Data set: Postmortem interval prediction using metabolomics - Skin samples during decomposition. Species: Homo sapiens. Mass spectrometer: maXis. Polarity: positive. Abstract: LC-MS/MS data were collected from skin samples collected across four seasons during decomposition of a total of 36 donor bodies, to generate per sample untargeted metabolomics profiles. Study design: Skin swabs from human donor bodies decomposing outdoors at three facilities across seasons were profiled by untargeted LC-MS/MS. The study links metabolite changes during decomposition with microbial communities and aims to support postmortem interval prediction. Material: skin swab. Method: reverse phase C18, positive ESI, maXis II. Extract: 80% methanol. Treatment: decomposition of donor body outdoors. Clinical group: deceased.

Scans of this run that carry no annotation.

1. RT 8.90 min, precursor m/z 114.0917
-----
101.757|8.22
108.585|9.66
114.092|100.00
-----

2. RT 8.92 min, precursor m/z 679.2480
-----
327.074|13.54
337.102|48.66
338.111|23.61
365.135|100.00
366.128|20.42
383.130|9.05
439.204|8.11
551.332|8.76
663.451|25.85
664.441|8.47
-----

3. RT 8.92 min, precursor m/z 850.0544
-----
225.061|13.87
231.151|26.00
283.247|20.04
500.994|13.49
563.893|14.83
807.959|58.20
808.009|100.00
808.986|14.06
847.569|13.49
850.052|25.05
-----

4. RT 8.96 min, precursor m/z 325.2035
-----
136.986|6.19
218.147|15.67
262.890|5.77
267.265|9.07
305.200|7.01
307.175|6.60
309.198|8.25
323.178|5.36
325.200|100.00
-----

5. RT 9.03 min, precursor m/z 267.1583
-----
231.061|100.00
233.136|92.49
249.182|52.49
251.131|92.49
-----

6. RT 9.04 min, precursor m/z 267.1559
-----
209.097|77.63
223.752|22.40
237.045|98.57
248.201|100.00
249.112|71.65
-----

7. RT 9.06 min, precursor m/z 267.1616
-----
115.071|75.47
249.138|64.91
251.106|100.00
-----

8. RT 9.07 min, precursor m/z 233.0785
-----
90.079|7.14
167.080|6.46
190.894|4.71
195.079|2.96
233.080|100.00
-----

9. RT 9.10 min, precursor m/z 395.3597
-----
119.085|65.23
159.112|87.38
214.174|61.04
247.244|72.62
259.241|61.04
273.160|68.42
277.211|82.08
289.295|88.39
337.086|100.00
393.214|84.16
-----

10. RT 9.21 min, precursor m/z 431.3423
-----
165.057|25.66
165.087|28.99
167.070|52.98
186.106|21.66
191.095|56.31
193.088|24.65
203.111|32.66
221.124|21.33
289.218|38.00
429.376|100.00
-----

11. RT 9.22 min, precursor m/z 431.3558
-----
162.063|17.86
165.092|25.24
165.165|15.82
190.132|15.31
207.107|13.53
215.149|17.35
216.861|15.31
390.272|15.82
429.374|47.46
431.353|100.00
-----

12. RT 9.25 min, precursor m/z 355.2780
-----
131.009|3.91
167.104|14.34
223.772|3.91
352.356|5.00
353.279|4.78
355.283|100.00
-----
